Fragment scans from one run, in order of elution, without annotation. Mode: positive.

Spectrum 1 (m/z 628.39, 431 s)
{"mz": 133.0860, "i": 23}
{"mz": 149.0961, "i": 4}
{"mz": 151.1117, "i": 13}
{"mz": 167.0700, "i": 4}
{"mz": 169.1222, "i": 4}
{"mz": 173.0600, "i": 3}
{"mz": 177.0909, "i": 5}
{"mz": 177.1122, "i": 6}
{"mz": 179.1066, "i": 22}
{"mz": 195.1016, "i": 11}
{"mz": 197.1172, "i": 61}
{"mz": 198.1205, "i": 9}
{"mz": 227.2004, "i": 8}
{"mz": 239.1277, "i": 43}
{"mz": 240.1312, "i": 7}
{"mz": 241.1432, "i": 100}
{"mz": 242.1466, "i": 16}
{"mz": 243.0857, "i": 4}
{"mz": 285.1694, "i": 3}
{"mz": 507.2409, "i": 8}

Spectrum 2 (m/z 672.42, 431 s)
{"mz": 149.0962, "i": 4}
{"mz": 151.1117, "i": 14}
{"mz": 167.0704, "i": 14}
{"mz": 169.1223, "i": 4}
{"mz": 173.0599, "i": 4}
{"mz": 177.0910, "i": 7}
{"mz": 177.1122, "i": 8}
{"mz": 179.1066, "i": 26}
{"mz": 180.1102, "i": 4}
{"mz": 185.0808, "i": 5}
{"mz": 195.1014, "i": 12}
{"mz": 197.1172, "i": 59}
{"mz": 198.1207, "i": 7}
{"mz": 227.2004, "i": 11}
{"mz": 239.1276, "i": 51}
{"mz": 240.1310, "i": 10}
{"mz": 241.1432, "i": 100}
{"mz": 242.1467, "i": 17}
{"mz": 283.1540, "i": 4}
{"mz": 285.1684, "i": 4}
{"mz": 360.0276, "i": 3}
{"mz": 361.0261, "i": 6}

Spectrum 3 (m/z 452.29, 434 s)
{"mz": 98.9847, "i": 14}
{"mz": 103.0758, "i": 4}
{"mz": 106.0523, "i": 6}
{"mz": 113.0600, "i": 38}
{"mz": 123.1171, "i": 4}
{"mz": 133.0860, "i": 31}
{"mz": 149.0961, "i": 4}
{"mz": 151.1118, "i": 11}
{"mz": 167.0704, "i": 6}
{"mz": 169.1223, "i": 5}
{"mz": 177.0909, "i": 6}
{"mz": 177.1122, "i": 6}
{"mz": 179.1066, "i": 22}
{"mz": 195.1017, "i": 24}
{"mz": 196.1048, "i": 4}
{"mz": 197.1173, "i": 96}
{"mz": 198.1207, "i": 13}
{"mz": 210.9499, "i": 3}
{"mz": 239.1277, "i": 55}
{"mz": 240.1312, "i": 11}
{"mz": 241.1433, "i": 100}
{"mz": 242.1466, "i": 16}

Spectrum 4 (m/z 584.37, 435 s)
{"mz": 123.1170, "i": 3}
{"mz": 133.0860, "i": 25}
{"mz": 149.0963, "i": 4}
{"mz": 151.1117, "i": 12}
{"mz": 169.1222, "i": 4}
{"mz": 177.0906, "i": 5}
{"mz": 177.1123, "i": 6}
{"mz": 179.1066, "i": 23}
{"mz": 195.1016, "i": 14}
{"mz": 197.1172, "i": 68}
{"mz": 198.1206, "i": 8}
{"mz": 225.1116, "i": 3}
{"mz": 227.2004, "i": 8}
{"mz": 239.1276, "i": 47}
{"mz": 240.1311, "i": 9}
{"mz": 241.1433, "i": 100}
{"mz": 242.1466, "i": 15}
{"mz": 285.1692, "i": 3}

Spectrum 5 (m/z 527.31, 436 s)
{"mz": 113.0600, "i": 100}
{"mz": 114.0633, "i": 6}
{"mz": 133.0860, "i": 16}
{"mz": 167.0703, "i": 4}
{"mz": 181.0858, "i": 6}
{"mz": 525.2880, "i": 16}

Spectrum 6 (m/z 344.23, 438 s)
{"mz": 89.0603, "i": 14}
{"mz": 98.9846, "i": 100}
{"mz": 133.0860, "i": 10}
{"mz": 174.9921, "i": 37}
{"mz": 176.9890, "i": 8}
{"mz": 250.9999, "i": 5}

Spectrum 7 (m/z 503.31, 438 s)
{"mz": 105.0339, "i": 11}
{"mz": 113.0600, "i": 100}
{"mz": 114.0633, "i": 29}
{"mz": 115.0752, "i": 3}
{"mz": 121.0652, "i": 5}
{"mz": 125.0000, "i": 6}
{"mz": 131.0703, "i": 4}
{"mz": 133.0859, "i": 81}
{"mz": 134.0893, "i": 8}
{"mz": 135.0806, "i": 3}
{"mz": 167.0555, "i": 6}
{"mz": 167.0703, "i": 3}
{"mz": 175.0752, "i": 14}
{"mz": 177.1123, "i": 12}
{"mz": 181.0858, "i": 11}
{"mz": 219.1020, "i": 4}
{"mz": 293.1384, "i": 4}
{"mz": 299.0619, "i": 6}
{"mz": 418.9946, "i": 17}
{"mz": 501.2675, "i": 16}

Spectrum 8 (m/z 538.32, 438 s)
{"mz": 113.0599, "i": 14}
{"mz": 133.0859, "i": 14}
{"mz": 149.0448, "i": 13}
{"mz": 167.0554, "i": 32}
{"mz": 179.1066, "i": 12}
{"mz": 195.1015, "i": 16}
{"mz": 197.1172, "i": 44}
{"mz": 223.0634, "i": 7}
{"mz": 225.0425, "i": 7}
{"mz": 239.0950, "i": 9}
{"mz": 239.1274, "i": 48}
{"mz": 240.1306, "i": 6}
{"mz": 241.1432, "i": 57}
{"mz": 281.0498, "i": 7}
{"mz": 299.0613, "i": 100}
{"mz": 300.0618, "i": 37}
{"mz": 301.0587, "i": 24}
{"mz": 344.9757, "i": 23}
{"mz": 345.9762, "i": 9}
{"mz": 346.9737, "i": 7}
{"mz": 359.0280, "i": 12}
{"mz": 415.0366, "i": 9}

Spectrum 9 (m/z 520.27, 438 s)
{"mz": 113.0601, "i": 8}
{"mz": 133.0860, "i": 49}
{"mz": 149.0449, "i": 14}
{"mz": 167.0555, "i": 36}
{"mz": 175.0754, "i": 25}
{"mz": 177.1124, "i": 11}
{"mz": 181.0859, "i": 31}
{"mz": 219.1015, "i": 8}
{"mz": 225.0429, "i": 8}
{"mz": 239.0949, "i": 10}
{"mz": 239.1275, "i": 19}
{"mz": 281.0506, "i": 8}
{"mz": 299.0615, "i": 100}
{"mz": 300.0621, "i": 32}
{"mz": 301.0594, "i": 21}
{"mz": 344.9758, "i": 26}
{"mz": 345.9768, "i": 10}
{"mz": 346.9740, "i": 7}
{"mz": 359.0280, "i": 9}
{"mz": 368.2151, "i": 8}
{"mz": 368.7108, "i": 10}
{"mz": 418.9945, "i": 6}

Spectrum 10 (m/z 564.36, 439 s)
{"mz": 125.0001, "i": 5}
{"mz": 131.0704, "i": 5}
{"mz": 133.0860, "i": 100}
{"mz": 134.0895, "i": 7}
{"mz": 149.0960, "i": 4}
{"mz": 169.0258, "i": 4}
{"mz": 173.0599, "i": 3}
{"mz": 175.0754, "i": 56}
{"mz": 176.0789, "i": 10}
{"mz": 177.0906, "i": 4}
{"mz": 177.1122, "i": 23}
{"mz": 178.0918, "i": 4}
{"mz": 195.1015, "i": 11}
{"mz": 197.1172, "i": 5}
{"mz": 201.0909, "i": 9}
{"mz": 219.1017, "i": 19}
{"mz": 220.1050, "i": 4}
{"mz": 239.1276, "i": 46}
{"mz": 240.1312, "i": 4}
{"mz": 241.1431, "i": 5}
{"mz": 311.1485, "i": 6}
{"mz": 547.3119, "i": 8}

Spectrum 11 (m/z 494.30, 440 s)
{"mz": 103.0758, "i": 5}
{"mz": 106.0523, "i": 6}
{"mz": 113.0600, "i": 24}
{"mz": 123.1169, "i": 3}
{"mz": 133.0860, "i": 29}
{"mz": 149.0961, "i": 5}
{"mz": 151.1117, "i": 10}
{"mz": 167.0699, "i": 5}
{"mz": 169.1221, "i": 4}
{"mz": 177.0908, "i": 9}
{"mz": 177.1121, "i": 6}
{"mz": 179.1066, "i": 22}
{"mz": 195.1015, "i": 34}
{"mz": 196.1051, "i": 3}
{"mz": 197.1171, "i": 84}
{"mz": 227.1997, "i": 3}
{"mz": 239.1276, "i": 78}
{"mz": 240.1311, "i": 12}
{"mz": 241.1432, "i": 100}
{"mz": 477.8218, "i": 4}

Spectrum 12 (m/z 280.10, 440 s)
{"mz": 90.9483, "i": 4}
{"mz": 113.0601, "i": 4}
{"mz": 118.9429, "i": 18}
{"mz": 136.9533, "i": 15}
{"mz": 149.0234, "i": 83}
{"mz": 150.0267, "i": 8}
{"mz": 160.9895, "i": 44}
{"mz": 177.0050, "i": 4}
{"mz": 179.0001, "i": 100}
{"mz": 180.0026, "i": 7}
{"mz": 197.0107, "i": 3}
{"mz": 226.8935, "i": 4}

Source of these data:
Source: Theonella swinhoei
Instrument: Q Exactive
Material: whole sponge
Strain: yellow chemotype
Study: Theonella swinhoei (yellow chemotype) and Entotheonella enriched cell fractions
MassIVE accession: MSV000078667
